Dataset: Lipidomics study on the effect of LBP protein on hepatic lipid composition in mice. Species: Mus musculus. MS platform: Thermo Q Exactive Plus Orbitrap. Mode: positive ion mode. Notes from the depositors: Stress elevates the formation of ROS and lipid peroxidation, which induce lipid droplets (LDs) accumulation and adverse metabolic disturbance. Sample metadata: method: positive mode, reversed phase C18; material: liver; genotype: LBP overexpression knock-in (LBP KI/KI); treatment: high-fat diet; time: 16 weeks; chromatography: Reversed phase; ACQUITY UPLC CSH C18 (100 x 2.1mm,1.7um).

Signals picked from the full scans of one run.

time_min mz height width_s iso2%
15.43 1471.9656 3.3e6 7 46
15.60 1128.3211 9.5e7 6 109
15.60 1156.3356 5.8e6 6 78
15.60 1155.3318 4.1e6 6 -
15.60 533.5289 2.9e6 6 -
15.71 895.7414 2.8e6 6 -
15.76 892.7430 9.7e6 8 -
15.76 1469.0268 7.4e6 7 43
15.76 942.7584 4.4e6 6 -
15.76 897.6981 3.7e6 18 -
15.76 599.5063 3.5e6 8 -
15.76 601.5221 3.4e6 8 10
15.76 1473.9812 3.0e6 7 39
15.83 918.7581 2.1e7 14 -
15.83 923.7133 8.7e6 14 -
15.88 944.7739 1.0e7 12 -
15.88 949.7294 4.7e6 11 -
15.92 1202.3397 7.6e7 5 -
15.92 968.7742 2.1e7 5 32
15.92 973.7296 1.0e7 5 27
15.92 1230.3559 4.2e6 5 88
15.92 996.8046 3.9e6 5 -
15.92 816.7111 3.6e6 7 -
15.92 1229.3504 2.7e6 5 -
15.97 868.7422 2.9e7 18 -
15.97 873.6976 1.1e7 15 -
15.99 842.7265 1.8e7 7 -
15.99 847.6821 7.1e6 8 -
16.01 915.6871 2.7e6 12 -
16.03 792.7107 9.0e6 8 16
16.03 797.6661 2.7e6 7 17
16.06 818.7263 4.6e7 7 19
16.06 823.6817 1.2e7 5 15
16.06 1471.0418 3.6e6 7 37
16.06 601.5220 3.2e6 8 13
16.10 844.7422 1.6e8 9 20
16.10 944.7736 5.3e7 5 -
16.10 849.6973 2.6e7 9 20
16.10 970.7895 2.2e7 5 -
16.10 949.7293 1.1e7 5 -
16.10 975.7454 4.7e6 5 -
16.10 914.8212 4.5e6 6 20
16.10 928.8359 4.0e6 9 -
16.10 865.6717 3.2e6 9 22
16.12 874.7762 4.2e6 13 -
16.16 872.7655 5.6e7 17 -
16.16 875.7129 4.4e7 16 18
16.16 900.7932 5.8e6 19 -
16.16 891.6871 5.0e6 7 27
16.18 894.7580 1.0e8 6 -
16.18 1276.3583 6.8e7 5 -
16.18 899.7130 1.8e7 17 -
16.18 1304.3754 4.1e6 5 94
16.18 1303.3695 2.7e6 5 -
16.20 882.7576 3.7e6 9 -
16.24 920.7735 4.5e8 5 -
16.24 946.7891 1.2e8 6 -
16.24 925.7287 4.5e7 6 -
16.24 970.7898 1.3e7 5 -
16.24 951.7447 1.2e7 9 -
16.24 990.8535 9.0e6 5 -
16.24 1004.8689 8.2e6 5 -
16.24 940.8371 6.8e6 11 24
16.24 230.1899 6.0e6 5 -
16.24 941.7035 4.4e6 7 -
16.24 230.4407 3.9e6 5 -
16.24 217.6861 3.0e6 15 -
16.26 870.7579 2.6e8 15 -
16.26 954.8520 5.7e6 15 -
16.28 832.7423 8.7e6 7 22
16.32 858.7579 2.4e7 6 19
16.32 863.7137 3.9e6 6 16
16.34 889.7293 2.7e6 5 -
16.36 884.7737 1.4e7 8 -
16.36 383.3323 3.0e6 545 -
16.38 927.7440 3.4e7 6 23
16.38 908.7731 1.2e7 5 -
16.38 951.8218 1.1e7 6 16
16.38 980.8675 7.8e6 6 -
16.38 992.8693 4.8e6 6 23
16.38 943.7181 3.6e6 7 -
16.40 896.7735 6.3e8 6 -
16.40 922.7887 3.3e8 7 31
16.40 901.7283 6.0e7 7 22
16.40 1350.3771 4.7e7 5 -
16.40 972.8051 2.7e7 5 -
16.40 966.8532 7.2e6 7 -
16.40 224.1898 6.9e6 6 -
16.40 917.7034 5.5e6 7 24
16.40 224.4405 4.5e6 7 -
16.40 1006.8846 4.3e6 6 34
16.40 224.1968 4.2e6 6 -
16.40 934.7884 3.9e6 7 -
16.40 230.6935 3.7e6 6 -
16.40 998.8202 3.4e6 8 58
16.40 977.7618 3.4e6 6 -
16.40 1377.3875 3.2e6 5 -
16.40 224.4475 2.7e6 5 -
16.42 794.7263 3.1e7 4 14
16.44 820.7421 2.8e8 6 18
16.44 825.6981 1.5e7 4 18
16.44 890.8234 5.1e6 5 -
16.44 205.1825 2.8e6 6 -
16.46 851.7131 6.0e7 6 18
16.46 930.8516 2.2e7 7 21
16.46 975.8247 8.5e6 17 -
16.46 1680.4357 6.3e6 5 -
16.46 847.6649 6.1e6 5 -
16.46 867.6870 5.9e6 5 -
16.46 549.4902 5.1e6 7 -
16.46 904.8341 5.0e6 6 -
16.46 547.4743 3.7e6 6 -
16.47 846.7580 1.5e9 6 19
16.47 916.8368 2.6e7 6 26
16.47 211.6863 1.9e7 6 -
16.47 211.9370 1.1e7 6 -
16.47 211.6927 9.3e6 6 -
16.47 573.4896 9.2e6 6 -
16.47 1706.4487 6.5e6 4 74
16.47 211.9434 5.4e6 6 -
16.47 829.7336 5.0e6 4 -
16.47 1701.4973 3.7e6 4 87
16.50 575.5058 1.4e7 8 -
16.50 601.5219 8.9e6 7 -
16.51 872.7736 2.6e9 7 20
16.51 877.7284 8.0e7 7 19
16.51 942.8523 4.3e7 6 23
16.51 956.8678 3.9e7 6 26
16.51 218.1901 3.4e7 6 -
16.51 218.4408 2.0e7 6 -
16.51 218.1968 1.5e7 7 -
16.51 218.4475 9.2e6 7 -
16.51 855.7472 8.6e6 6 28
16.51 893.7049 6.2e6 8 -
16.51 929.8399 5.9e6 7 -
16.51 1732.4653 5.5e6 6 73
16.53 898.7887 7.6e8 9 27
16.53 968.8673 1.3e7 8 -
16.53 301.5460 5.9e6 20 -
16.53 599.5071 5.6e6 6 -
16.53 224.9445 5.3e6 8 -
16.53 913.8009 5.2e6 6 -
16.53 224.7008 4.6e6 8 -
16.53 1758.4817 3.3e6 11 -
16.53 1753.5265 3.2e6 8 -
16.55 910.7892 1.1e7 8 -
16.55 974.8193 9.8e6 20 -
16.55 301.5415 5.2e6 10 -
16.57 922.7889 1.0e9 5 -
16.57 948.8048 1.5e8 6 -
16.57 896.7738 1.4e8 5 -
16.57 927.7443 4.6e7 5 -
16.57 992.8677 1.4e7 5 -
16.57 1006.8846 1.2e7 5 -
16.57 230.6936 1.1e7 5 -
16.57 953.7608 9.2e6 7 -
16.57 230.9444 6.8e6 5 -
16.57 943.7193 4.6e6 4 -
16.57 230.9517 4.1e6 6 -
16.57 966.8532 2.8e6 4 -
16.59 1424.3949 3.5e7 4 -
16.59 1453.4073 4.2e6 4 -
16.62 834.7580 4.6e7 7 18
16.62 808.7428 4.4e6 5 -
16.64 860.7737 1.9e8 5 20
16.64 865.7293 1.3e7 4 19
16.64 930.8462 4.4e6 5 -
16.66 886.7895 1.0e8 6 27
16.66 950.8204 9.1e7 9 50
16.66 955.7759 9.1e6 8 20
16.66 891.7449 8.1e6 5 -
16.66 979.8529 2.9e6 8 -
16.68 929.7601 4.7e7 7 23
16.68 945.7343 3.3e6 8 -
16.70 898.7895 1.3e9 6 -
16.70 924.8048 7.5e8 6 27
16.70 903.7445 6.5e7 6 -
16.70 968.8685 1.9e7 5 -
16.70 982.8838 1.7e7 5 -
16.70 224.6937 1.5e7 5 -
16.70 912.8051 1.2e7 8 -
16.70 994.8849 1.2e7 6 32
16.70 1008.9007 1.1e7 6 28
16.70 224.9445 9.2e6 5 -
16.70 231.1976 8.5e6 6 -
16.70 224.7008 8.3e6 6 -
16.70 231.4484 5.8e6 6 -
16.70 919.7191 5.6e6 5 -
16.70 224.9515 5.2e6 6 -
16.70 231.2050 4.3e6 6 -
16.70 906.7551 3.2e6 6 -
16.70 940.8349 3.0e6 5 -
16.70 231.4557 2.7e6 6 -
16.73 936.8050 5.9e6 7 -
16.74 976.8364 1.9e7 6 31
16.74 938.8178 3.5e6 3 -
16.76 822.7582 2.6e8 5 18
16.76 853.7289 4.8e7 4 -
16.76 918.8525 3.5e7 4 25
16.76 932.8670 3.0e7 5 -
